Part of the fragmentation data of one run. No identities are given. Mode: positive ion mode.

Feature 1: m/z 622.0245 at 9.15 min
149.033 = 12 / 228.123 = 55 / 236.065 = 13 / 271.225 = 14 / 271.933 = 15 / 286.984 = 10 / 287.156 = 10 / 337.260 = 17 / 341.983 = 13 / 343.073 = 17 / 347.017 = 14 / 349.965 = 10 / 357.162 = 16 / 370.955 = 11 / 395.948 = 21 / 455.201 = 13 / 475.979 = 17 / 539.866 = 14 / 543.401 = 13 / 619.573 = 10 / 620.304 = 16 / 622.029 = 100

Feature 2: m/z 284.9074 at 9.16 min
124.082 = 24 / 128.958 = 30 / 202.866 = 22 / 215.880 = 16 / 228.116 = 100 / 229.117 = 13 / 233.856 = 29 / 240.229 = 15 / 241.260 = 22 / 243.887 = 23 / 244.895 = 5 / 245.871 = 18 / 256.906 = 16 / 259.896 = 13 / 261.889 = 34 / 261.937 = 18 / 262.899 = 17 / 263.890 = 16 / 283.234 = 28

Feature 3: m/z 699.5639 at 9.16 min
115.114 = 6 / 117.095 = 4 / 162.913 = 2 / 172.121 = 6 / 228.120 = 8 / 256.137 = 2 / 272.876 = 3 / 286.041 = 5 / 306.127 = 4 / 322.945 = 3 / 354.751 = 4 / 365.959 = 5 / 366.248 = 3 / 384.746 = 2 / 389.249 = 3 / 489.074 = 2 / 507.435 = 5 / 547.297 = 4 / 679.087 = 2 / 697.537 = 2 / 697.575 = 2 / 699.574 = 100

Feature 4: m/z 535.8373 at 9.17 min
204.121 = 13 / 215.782 = 18 / 228.120 = 25 / 274.800 = 17 / 281.287 = 17 / 282.280 = 100 / 289.789 = 17 / 291.802 = 18 / 299.306 = 20 / 316.794 = 36 / 318.788 = 26 / 324.860 = 16 / 363.807 = 19 / 379.802 = 15 / 394.224 = 12 / 408.796 = 15 / 429.271 = 15 / 442.806 = 14 / 471.791 = 41 / 472.797 = 26 / 489.583 = 17 / 489.816 = 58

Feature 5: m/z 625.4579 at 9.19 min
82.944 = 13 / 133.084 = 14 / 168.081 = 11 / 180.877 = 8 / 228.128 = 21 / 229.926 = 9 / 248.995 = 8 / 281.293 = 7 / 296.274 = 9 / 307.002 = 11 / 330.851 = 9 / 339.049 = 9 / 371.096 = 8 / 422.343 = 11 / 445.108 = 9 / 455.148 = 7 / 517.241 = 9 / 540.927 = 8 / 566.730 = 9 / 622.029 = 32 / 623.044 = 16 / 625.466 = 100

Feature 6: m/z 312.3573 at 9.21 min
147.048 = 13 / 179.017 = 54 / 212.142 = 100 / 252.046 = 80 / 296.273 = 79 / 305.011 = 64 / 310.309 = 86

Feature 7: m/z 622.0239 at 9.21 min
115.113 = 14 / 228.121 = 29 / 258.043 = 12 / 263.986 = 11 / 289.947 = 10 / 299.312 = 10 / 331.954 = 17 / 384.724 = 10 / 394.303 = 16 / 398.839 = 10 / 450.183 = 9 / 450.821 = 8 / 457.276 = 9 / 469.657 = 10 / 540.050 = 8 / 605.806 = 9 / 607.739 = 14 / 619.414 = 13 / 619.571 = 12 / 619.751 = 16 / 620.417 = 24 / 622.031 = 100

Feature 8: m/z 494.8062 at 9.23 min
149.026 = 45 / 172.859 = 32 / 184.147 = 53 / 198.875 = 31 / 206.141 = 35 / 226.115 = 32 / 237.988 = 42 / 244.790 = 30 / 251.231 = 29 / 260.864 = 49 / 316.816 = 30 / 318.786 = 59 / 325.061 = 32 / 363.786 = 33 / 377.979 = 37 / 381.820 = 36 / 453.779 = 58 / 471.804 = 55 / 489.809 = 100 / 489.842 = 62 / 490.803 = 41 / 492.233 = 42

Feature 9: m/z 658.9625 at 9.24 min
81.030 = 17 / 101.093 = 14 / 115.113 = 48 / 116.118 = 11 / 117.090 = 21 / 118.095 = 13 / 173.154 = 100 / 175.131 = 40 / 185.136 = 19 / 214.157 = 11 / 231.193 = 25 / 233.175 = 31 / 243.173 = 40 / 272.199 = 21 / 273.205 = 13 / 289.235 = 15 / 312.227 = 14 / 361.170 = 12 / 387.270 = 23 / 429.277 = 15 / 503.342 = 11 / 545.375 = 15

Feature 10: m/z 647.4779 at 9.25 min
77.062 = 12 / 101.095 = 30 / 115.074 = 31 / 115.111 = 60 / 117.091 = 83 / 118.093 = 12 / 157.130 = 18 / 158.113 = 15 / 166.061 = 18 / 173.155 = 100 / 174.155 = 34 / 175.133 = 76 / 176.133 = 22 / 228.126 = 14 / 231.197 = 18 / 233.173 = 58 / 266.169 = 14 / 281.191 = 15 / 291.215 = 31 / 413.898 = 14 / 630.096 = 12 / 645.475 = 28

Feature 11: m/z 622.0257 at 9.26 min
80.946 = 51 / 98.982 = 16 / 190.900 = 11 / 205.965 = 12 / 227.923 = 16 / 228.117 = 13 / 283.282 = 13 / 283.302 = 8 / 289.158 = 17 / 290.932 = 21 / 310.308 = 24 / 311.299 = 16 / 353.122 = 22 / 367.968 = 17 / 369.760 = 14 / 393.970 = 38 / 441.926 = 20 / 458.007 = 14 / 477.980 = 12 / 512.066 = 10 / 563.465 = 20 / 622.025 = 100

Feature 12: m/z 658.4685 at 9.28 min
81.031 = 36 / 115.113 = 55 / 117.092 = 17 / 118.094 = 30 / 173.154 = 100 / 174.162 = 15 / 175.133 = 34 / 185.132 = 13 / 214.157 = 70 / 231.197 = 35 / 233.175 = 31 / 243.176 = 34 / 272.196 = 29 / 289.234 = 14 / 301.226 = 21 / 307.252 = 13 / 347.281 = 34 / 371.248 = 16 / 427.300 = 15 / 429.278 = 18 / 430.276 = 12 / 619.455 = 15

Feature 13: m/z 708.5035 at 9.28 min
203.079 = 8 / 327.074 = 9 / 328.086 = 10 / 329.167 = 9 / 383.142 = 18 / 439.204 = 68 / 440.203 = 22 / 495.271 = 53 / 496.276 = 21 / 551.333 = 61 / 552.333 = 25 / 563.413 = 8 / 607.395 = 49 / 614.057 = 8 / 648.432 = 8 / 660.996 = 9 / 663.455 = 76 / 664.060 = 10 / 664.450 = 23 / 687.921 = 8 / 690.622 = 10 / 708.506 = 100

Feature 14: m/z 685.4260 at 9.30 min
115.112 = 3 / 174.070 = 3 / 175.132 = 3 / 235.164 = 3 / 251.023 = 4 / 264.102 = 3 / 290.203 = 3 / 305.125 = 4 / 311.189 = 4 / 383.135 = 2 / 406.971 = 4 / 422.855 = 3 / 436.980 = 4 / 447.277 = 3 / 497.270 = 2 / 512.943 = 3 / 521.365 = 3 / 552.340 = 3 / 627.987 = 4 / 681.538 = 3 / 683.467 = 5 / 685.433 = 100

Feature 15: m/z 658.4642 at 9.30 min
81.032 = 25 / 100.083 = 13 / 101.095 = 23 / 115.111 = 66 / 173.152 = 100 / 175.133 = 17 / 185.134 = 33 / 214.156 = 13 / 228.119 = 14 / 231.199 = 41 / 233.167 = 16 / 240.162 = 15 / 272.195 = 22 / 327.757 = 20 / 330.240 = 21 / 347.286 = 24 / 378.293 = 12 / 461.328 = 12 / 485.339 = 17 / 495.261 = 29 / 545.383 = 17 / 619.439 = 13

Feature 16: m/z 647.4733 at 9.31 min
80.947 = 21 / 82.947 = 19 / 101.095 = 38 / 103.104 = 25 / 115.111 = 49 / 116.117 = 16 / 117.085 = 23 / 118.095 = 16 / 159.147 = 18 / 173.158 = 43 / 175.137 = 100 / 175.164 = 38 / 189.175 = 15 / 206.138 = 13 / 233.177 = 26 / 252.189 = 14 / 253.219 = 16 / 291.210 = 23 / 301.011 = 18 / 407.303 = 37 / 644.600 = 15 / 645.459 = 19

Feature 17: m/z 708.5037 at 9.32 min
201.151 = 4 / 251.044 = 7 / 307.105 = 6 / 327.076 = 27 / 363.172 = 4 / 383.138 = 24 / 384.149 = 4 / 439.203 = 50 / 440.205 = 12 / 480.253 = 4 / 495.266 = 73 / 496.269 = 17 / 497.275 = 10 / 551.327 = 44 / 552.328 = 10 / 553.334 = 6 / 607.383 = 38 / 608.391 = 19 / 663.454 = 79 / 664.455 = 37 / 665.443 = 9 / 708.511 = 100

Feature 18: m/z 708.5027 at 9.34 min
251.041 = 8 / 327.077 = 29 / 369.384 = 5 / 383.144 = 21 / 384.136 = 10 / 439.204 = 69 / 440.208 = 7 / 445.930 = 6 / 495.265 = 53 / 496.273 = 26 / 551.328 = 47 / 552.327 = 24 / 553.338 = 6 / 607.384 = 45 / 608.390 = 13 / 647.289 = 6 / 663.452 = 65 / 664.456 = 26 / 665.468 = 10 / 682.628 = 5 / 687.442 = 5 / 708.512 = 100

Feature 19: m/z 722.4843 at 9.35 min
115.112 = 8 / 195.141 = 7 / 251.049 = 15 / 327.077 = 27 / 347.253 = 8 / 383.140 = 20 / 396.244 = 7 / 439.206 = 47 / 467.413 = 7 / 495.265 = 50 / 496.281 = 9 / 551.325 = 37 / 552.330 = 19 / 563.034 = 8 / 607.391 = 38 / 608.382 = 16 / 608.408 = 11 / 663.452 = 100 / 664.445 = 22 / 664.480 = 26 / 665.450 = 15 / 685.429 = 14

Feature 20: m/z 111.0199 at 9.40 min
110.071 = 47 / 111.019 = 100 / 111.066 = 49 / 111.090 = 38

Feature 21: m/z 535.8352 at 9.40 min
228.121 = 12 / 235.124 = 12 / 273.806 = 18 / 274.805 = 23 / 282.283 = 51 / 283.289 = 19 / 290.789 = 22 / 318.793 = 37 / 354.798 = 15 / 361.799 = 14 / 362.814 = 14 / 379.789 = 12 / 453.784 = 27 / 469.814 = 17 / 471.794 = 25 / 472.798 = 13 / 477.299 = 13 / 487.797 = 14 / 487.827 = 18 / 489.808 = 100 / 490.803 = 18 / 512.830 = 16

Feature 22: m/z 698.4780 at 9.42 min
115.109 = 8 / 173.151 = 5 / 185.134 = 2 / 231.194 = 3 / 255.160 = 2 / 272.705 = 3 / 298.266 = 2 / 313.193 = 2 / 330.232 = 2 / 338.121 = 2 / 341.260 = 3 / 347.253 = 2 / 357.240 = 2 / 503.311 = 2 / 533.930 = 2 / 541.365 = 2 / 583.879 = 2 / 607.417 = 2 / 687.993 = 3 / 696.003 = 4 / 696.508 = 8 / 698.487 = 100

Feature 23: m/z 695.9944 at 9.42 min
81.032 = 31 / 115.111 = 100 / 116.121 = 24 / 117.081 = 37 / 173.152 = 62 / 175.140 = 25 / 181.056 = 26 / 231.198 = 83 / 233.173 = 27 / 243.175 = 33 / 251.186 = 34 / 271.151 = 39 / 272.204 = 35 / 285.250 = 32 / 330.746 = 24 / 365.420 = 37 / 427.298 = 26 / 487.347 = 35 / 488.336 = 39 / 543.405 = 29 / 686.541 = 27 / 692.575 = 24

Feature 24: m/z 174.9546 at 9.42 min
87.042 = 24 / 92.905 = 16 / 133.929 = 100 / 135.932 = 23 / 151.943 = 67 / 152.118 = 11

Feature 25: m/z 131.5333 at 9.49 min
99.515 = 100 / 100.066 = 7 / 107.517 = 50 / 108.512 = 70 / 108.590 = 15 / 108.688 = 5 / 109.388 = 5 / 109.513 = 40 / 112.019 = 31 / 112.133 = 7 / 112.209 = 8 / 112.222 = 9 / 112.629 = 4 / 121.526 = 31

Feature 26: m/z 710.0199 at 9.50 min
101.096 = 16 / 173.149 = 22 / 174.158 = 16 / 175.131 = 19 / 205.992 = 25 / 282.849 = 17 / 313.288 = 18 / 404.937 = 18 / 434.950 = 16 / 461.865 = 19 / 495.273 = 19 / 579.986 = 16 / 593.389 = 19 / 663.395 = 17 / 706.952 = 17 / 707.142 = 23 / 707.215 = 22 / 707.479 = 51 / 707.544 = 48 / 708.052 = 30 / 708.511 = 26 / 710.021 = 100

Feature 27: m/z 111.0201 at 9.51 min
90.505 = 100 / 108.518 = 68 / 109.520 = 95

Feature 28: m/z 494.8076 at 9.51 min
107.967 = 22 / 127.150 = 20 / 229.013 = 20 / 246.806 = 35 / 291.813 = 24 / 297.348 = 17 / 298.355 = 20 / 318.790 = 86 / 336.800 = 23 / 359.812 = 25 / 363.791 = 39 / 379.783 = 45 / 408.783 = 24 / 409.977 = 32 / 424.797 = 18 / 426.800 = 36 / 447.310 = 34 / 471.790 = 34 / 473.806 = 16 / 487.808 = 32 / 489.806 = 100 / 492.330 = 19

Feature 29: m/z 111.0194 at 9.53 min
100.013 = 30 / 111.021 = 100

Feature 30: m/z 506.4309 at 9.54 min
82.990 = 54 / 85.101 = 29 / 86.101 = 52 / 113.134 = 100 / 183.209 = 85 / 188.992 = 36 / 245.063 = 40 / 256.976 = 30 / 264.045 = 41 / 284.328 = 55 / 298.357 = 24 / 307.234 = 34 / 381.180 = 39 / 447.394 = 33 / 448.409 = 21 / 461.968 = 33 / 462.941 = 33 / 463.966 = 33 / 467.194 = 34 / 485.783 = 40 / 504.354 = 23 / 504.449 = 70

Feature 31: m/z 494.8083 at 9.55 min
99.078 = 10 / 174.874 = 12 / 206.876 = 11 / 228.122 = 9 / 244.791 = 19 / 265.193 = 12 / 288.796 = 14 / 318.802 = 17 / 319.796 = 9 / 320.798 = 10 / 335.084 = 9 / 361.056 = 11 / 363.785 = 16 / 381.804 = 12 / 389.222 = 12 / 449.377 = 10 / 471.789 = 18 / 487.805 = 10 / 489.798 = 100 / 490.809 = 10 / 492.374 = 23 / 493.306 = 10

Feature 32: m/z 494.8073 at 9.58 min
185.219 = 35 / 204.123 = 29 / 206.134 = 45 / 228.110 = 30 / 234.204 = 31 / 258.792 = 31 / 265.192 = 30 / 268.297 = 34 / 275.788 = 38 / 290.792 = 28 / 299.031 = 40 / 307.792 = 28 / 318.796 = 36 / 334.812 = 30 / 363.783 = 28 / 380.781 = 28 / 431.380 = 34 / 451.100 = 44 / 469.787 = 47 / 471.795 = 51 / 489.807 = 100 / 493.233 = 39

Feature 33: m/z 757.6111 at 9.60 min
117.089 = 2 / 148.877 = 2 / 318.008 = 2 / 351.077 = 2 / 360.248 = 2 / 390.257 = 2 / 496.322 = 3 / 497.681 = 2 / 519.298 = 2 / 577.480 = 2 / 589.436 = 2 / 589.469 = 2 / 589.524 = 2 / 590.486 = 4 / 610.240 = 2 / 611.157 = 3 / 695.852 = 2 / 706.989 = 2 / 727.508 = 2 / 731.984 = 2 / 754.649 = 2 / 757.616 = 100

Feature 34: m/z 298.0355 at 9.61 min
97.098 = 59 / 120.956 = 37 / 131.072 = 31 / 186.971 = 6 / 188.991 = 24 / 191.176 = 21 / 196.976 = 29 / 201.997 = 31 / 207.996 = 17 / 238.176 = 30 / 244.059 = 26 / 257.055 = 20 / 260.040 = 31 / 272.976 = 35 / 278.004 = 25 / 279.222 = 44 / 280.069 = 100 / 282.070 = 51 / 296.292 = 20 / 298.035 = 48

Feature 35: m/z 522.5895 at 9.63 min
113.133 = 5 / 230.860 = 4 / 267.129 = 5 / 275.814 = 3 / 289.120 = 2 / 305.149 = 4 / 321.872 = 6 / 331.087 = 6 / 331.925 = 3 / 349.023 = 4 / 397.138 = 4 / 441.321 = 5 / 463.206 = 5 / 473.991 = 5 / 475.221 = 3 / 482.972 = 2 / 483.198 = 4 / 489.173 = 3 / 497.846 = 6 / 520.459 = 4 / 520.577 = 26 / 522.595 = 100

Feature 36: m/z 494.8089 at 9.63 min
137.012 = 36 / 140.111 = 41 / 183.211 = 58 / 215.784 = 46 / 229.808 = 35 / 242.285 = 44 / 254.250 = 42 / 270.331 = 52 / 280.060 = 35 / 281.154 = 73 / 298.072 = 44 / 303.903 = 41 / 308.197 = 38 / 318.798 = 84 / 356.909 = 53 / 364.801 = 56 / 408.787 = 100 / 426.794 = 39 / 455.151 = 37 / 465.784 = 48 / 471.798 = 43 / 489.801 = 93

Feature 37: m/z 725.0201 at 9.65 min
101.096 = 18 / 115.112 = 35 / 117.091 = 12 / 173.152 = 34 / 175.139 = 8 / 185.137 = 10 / 214.158 = 9 / 231.197 = 12 / 243.178 = 8 / 269.718 = 8 / 302.217 = 18 / 307.246 = 12 / 330.741 = 10 / 414.824 = 10 / 486.337 = 9 / 543.377 = 8 / 546.375 = 9 / 676.309 = 9 / 716.524 = 12 / 717.006 = 11 / 723.053 = 18 / 725.030 = 100

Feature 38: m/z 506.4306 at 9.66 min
82.986 = 88 / 127.075 = 76 / 127.148 = 95 / 185.981 = 68 / 190.981 = 82 / 217.039 = 99 / 241.033 = 69 / 254.266 = 90 / 265.206 = 100 / 271.274 = 65 / 299.299 = 66 / 300.032 = 71 / 303.907 = 80 / 305.042 = 74 / 314.815 = 89 / 337.127 = 73 / 366.070 = 63 / 372.199 = 66 / 447.381 = 74 / 468.197 = 78 / 469.182 = 68 / 503.435 = 65

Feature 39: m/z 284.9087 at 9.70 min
192.867 = 14 / 200.903 = 23 / 202.874 = 16 / 203.899 = 12 / 204.863 = 12 / 204.883 = 14 / 215.902 = 22 / 220.865 = 37 / 233.895 = 20 / 240.004 = 13 / 243.883 = 30 / 245.881 = 14 / 249.926 = 14 / 251.907 = 12 / 257.913 = 14 / 258.881 = 12 / 261.891 = 100 / 262.061 = 12 / 262.900 = 39 / 263.898 = 18 / 279.904 = 33 / 281.903 = 20

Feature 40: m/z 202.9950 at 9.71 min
133.973 = 17 / 135.989 = 20 / 158.117 = 10 / 160.940 = 20 / 161.941 = 10 / 161.982 = 8 / 170.117 = 16 / 174.115 = 21 / 175.000 = 17 / 178.962 = 46 / 179.979 = 100 / 188.959 = 16 / 196.976 = 22 / 197.990 = 29 / 202.996 = 30

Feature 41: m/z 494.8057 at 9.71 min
76.066 = 49 / 81.072 = 70 / 89.064 = 99 / 151.147 = 62 / 163.149 = 53 / 199.864 = 45 / 217.864 = 71 / 246.803 = 70 / 274.802 = 85 / 289.784 = 61 / 294.015 = 61 / 298.033 = 50 / 298.332 = 46 / 318.791 = 74 / 319.794 = 68 / 431.309 = 60 / 453.769 = 65 / 453.785 = 64 / 454.993 = 52 / 465.798 = 64 / 487.801 = 54 / 489.819 = 100

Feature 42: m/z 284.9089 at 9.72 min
181.155 = 31 / 192.871 = 19 / 202.870 = 20 / 210.882 = 32 / 215.884 = 42 / 216.905 = 26 / 217.887 = 20 / 228.116 = 62 / 228.902 = 22 / 233.899 = 49 / 243.885 = 83 / 244.818 = 20 / 245.885 = 22 / 251.924 = 27 / 261.893 = 100 / 262.897 = 21 / 263.891 = 42 / 266.214 = 20 / 267.906 = 19 / 279.908 = 50 / 281.903 = 50 / 284.909 = 46

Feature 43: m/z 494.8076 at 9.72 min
125.084 = 30 / 140.151 = 40 / 172.866 = 33 / 254.978 = 33 / 268.123 = 31 / 274.800 = 94 / 288.925 = 26 / 291.797 = 30 / 292.037 = 28 / 306.217 = 29 / 311.248 = 27 / 311.861 = 34 / 318.784 = 37 / 356.962 = 41 / 379.989 = 29 / 381.802 = 31 / 405.184 = 32 / 409.782 = 29 / 426.808 = 26 / 470.792 = 35 / 472.823 = 27 / 489.812 = 100

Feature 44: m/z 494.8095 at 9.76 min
183.205 = 30 / 228.121 = 55 / 244.797 = 34 / 246.814 = 41 / 256.802 = 27 / 273.795 = 24 / 274.804 = 68 / 290.791 = 33 / 298.339 = 37 / 318.785 = 28 / 327.051 = 25 / 336.805 = 37 / 381.811 = 40 / 382.802 = 28 / 441.988 = 29 / 447.399 = 26 / 456.846 = 29 / 461.073 = 29 / 469.806 = 28 / 471.794 = 36 / 487.808 = 40 / 489.812 = 100

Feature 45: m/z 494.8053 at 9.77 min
192.908 = 39 / 241.886 = 37 / 244.789 = 37 / 261.793 = 41 / 262.861 = 46 / 281.070 = 50 / 290.806 = 49 / 298.046 = 48 / 318.794 = 100 / 325.063 = 46 / 336.808 = 39 / 343.829 = 66 / 344.212 = 41 / 373.171 = 38 / 388.210 = 40 / 455.157 = 56 / 471.790 = 82 / 477.408 = 37 / 488.837 = 41 / 489.797 = 50 / 489.830 = 69 / 491.824 = 37

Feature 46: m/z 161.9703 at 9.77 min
94.030 = 100 / 94.099 = 12 / 114.959 = 72 / 126.966 = 58 / 127.972 = 75 / 156.994 = 61

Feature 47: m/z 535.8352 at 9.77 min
228.122 = 27 / 244.807 = 32 / 274.800 = 53 / 282.287 = 58 / 292.813 = 34 / 309.827 = 19 / 318.797 = 63 / 319.800 = 22 / 320.024 = 19 / 363.799 = 32 / 381.800 = 45 / 408.783 = 39 / 426.806 = 32 / 436.957 = 19 / 453.785 = 42 / 469.976 = 24 / 471.799 = 68 / 487.817 = 55 / 489.814 = 100 / 490.811 = 24 / 508.839 = 20 / 512.818 = 24

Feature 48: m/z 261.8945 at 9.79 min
132.966 = 82 / 184.104 = 80 / 194.870 = 24 / 206.971 = 100 / 210.885 = 88 / 215.872 = 82 / 216.139 = 49 / 233.900 = 12 / 259.907 = 49 / 260.115 = 45

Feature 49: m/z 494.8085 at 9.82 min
172.868 = 22 / 208.877 = 21 / 209.894 = 34 / 215.799 = 20 / 228.796 = 22 / 233.799 = 22 / 238.227 = 23 / 244.818 = 23 / 246.815 = 24 / 270.315 = 33 / 271.331 = 21 / 274.796 = 47 / 289.786 = 26 / 311.214 = 33 / 320.902 = 21 / 328.122 = 22 / 453.774 = 44 / 465.779 = 21 / 479.977 = 24 / 488.819 = 29 / 489.808 = 100 / 493.237 = 27

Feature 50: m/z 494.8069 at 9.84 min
154.068 = 42 / 199.027 = 29 / 199.877 = 32 / 215.795 = 31 / 272.811 = 28 / 273.793 = 30 / 274.801 = 34 / 290.803 = 29 / 317.805 = 61 / 318.792 = 31 / 319.796 = 32 / 350.129 = 36 / 363.811 = 38 / 364.801 = 37 / 384.696 = 35 / 397.797 = 32 / 426.806 = 37 / 468.976 = 30 / 471.798 = 58 / 477.923 = 28 / 487.814 = 29 / 489.809 = 100

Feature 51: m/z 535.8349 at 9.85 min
234.796 = 19 / 239.159 = 22 / 246.071 = 20 / 282.279 = 43 / 287.809 = 23 / 288.805 = 24 / 290.797 = 18 / 318.793 = 75 / 319.788 = 22 / 326.834 = 26 / 363.786 = 29 / 379.799 = 24 / 381.799 = 18 / 404.812 = 18 / 408.788 = 25 / 415.820 = 20 / 415.853 = 23 / 453.787 = 40 / 471.790 = 39 / 487.820 = 33 / 489.805 = 100 / 512.808 = 22

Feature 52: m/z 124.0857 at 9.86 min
115.967 = 1 / 124.086 = 100

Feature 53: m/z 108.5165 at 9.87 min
107.968 = 94 / 108.089 = 100

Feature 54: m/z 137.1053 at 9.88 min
109.073 = 70 / 137.106 = 100

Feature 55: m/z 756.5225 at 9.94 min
167.054 = 5 / 215.088 = 5 / 216.927 = 4 / 226.954 = 10 / 243.904 = 5 / 268.812 = 4 / 289.915 = 5 / 306.900 = 4 / 374.890 = 6 / 420.900 = 3 / 432.193 = 3 / 459.253 = 4 / 488.859 = 4 / 537.817 = 4 / 630.088 = 4 / 671.431 = 4 / 678.441 = 5 / 731.263 = 8 / 754.040 = 6 / 754.095 = 6 / 754.821 = 4 / 756.527 = 100

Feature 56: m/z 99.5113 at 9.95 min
79.990 = 18 / 86.940 = 17 / 87.002 = 6 / 88.004 = 51 / 89.004 = 38 / 91.010 = 24 / 97.008 = 100 / 97.952 = 14 / 98.006 = 39

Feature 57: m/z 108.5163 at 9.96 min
87.005 = 16 / 89.916 = 6 / 98.012 = 100 / 99.927 = 11 / 100.055 = 10

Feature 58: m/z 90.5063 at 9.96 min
79.000 = 33 / 81.929 = 8 / 82.992 = 8 / 83.999 = 13 / 84.994 = 9 / 87.004 = 35 / 88.004 = 100 / 89.000 = 23

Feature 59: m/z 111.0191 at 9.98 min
77.998 = 8 / 78.997 = 3 / 83.997 = 5 / 87.004 = 30 / 88.007 = 3 / 88.023 = 3 / 89.001 = 9 / 90.010 = 8 / 91.007 = 2 / 92.006 = 3 / 96.009 = 8 / 97.010 = 17 / 98.007 = 4 / 98.960 = 3 / 99.013 = 45 / 100.012 = 28 / 106.015 = 4 / 109.018 = 9 / 111.020 = 100

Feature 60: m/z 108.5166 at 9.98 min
77.999 = 38 / 82.997 = 77 / 87.005 = 100 / 87.072 = 4 / 89.011 = 32 / 90.905 = 18 / 90.946 = 18 / 96.958 = 22 / 98.011 = 32 / 98.085 = 10 / 99.949 = 91 / 106.020 = 33

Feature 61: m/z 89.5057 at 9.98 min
76.930 = 4 / 77.998 = 42 / 78.103 = 3 / 78.997 = 7 / 82.997 = 10 / 86.008 = 6 / 87.004 = 100 / 87.976 = 6 / 88.002 = 7

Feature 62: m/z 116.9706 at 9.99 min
74.936 = 84 / 74.952 = 47 / 85.942 = 61 / 103.953 = 95 / 105.984 = 31 / 107.974 = 73 / 108.958 = 100

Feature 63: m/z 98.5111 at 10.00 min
78.000 = 9 / 82.995 = 7 / 86.005 = 14 / 87.004 = 100 / 89.946 = 4 / 96.008 = 5

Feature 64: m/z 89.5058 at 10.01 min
77.999 = 28 / 81.938 = 3 / 82.997 = 9 / 86.007 = 3 / 87.003 = 100 / 88.002 = 6

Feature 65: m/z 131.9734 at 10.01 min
84.960 = 27 / 85.006 = 23 / 89.942 = 18 / 90.913 = 13 / 91.908 = 14 / 95.049 = 18 / 108.919 = 32 / 108.943 = 15 / 111.022 = 28 / 111.126 = 4 / 113.964 = 100 / 120.028 = 26 / 121.972 = 31 / 131.976 = 37

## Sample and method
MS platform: maXis
Preparation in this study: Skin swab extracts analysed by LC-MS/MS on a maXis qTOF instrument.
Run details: run type: pooled QC
Project: skin swabs
Keywords: skin swabs, lesions
Accession: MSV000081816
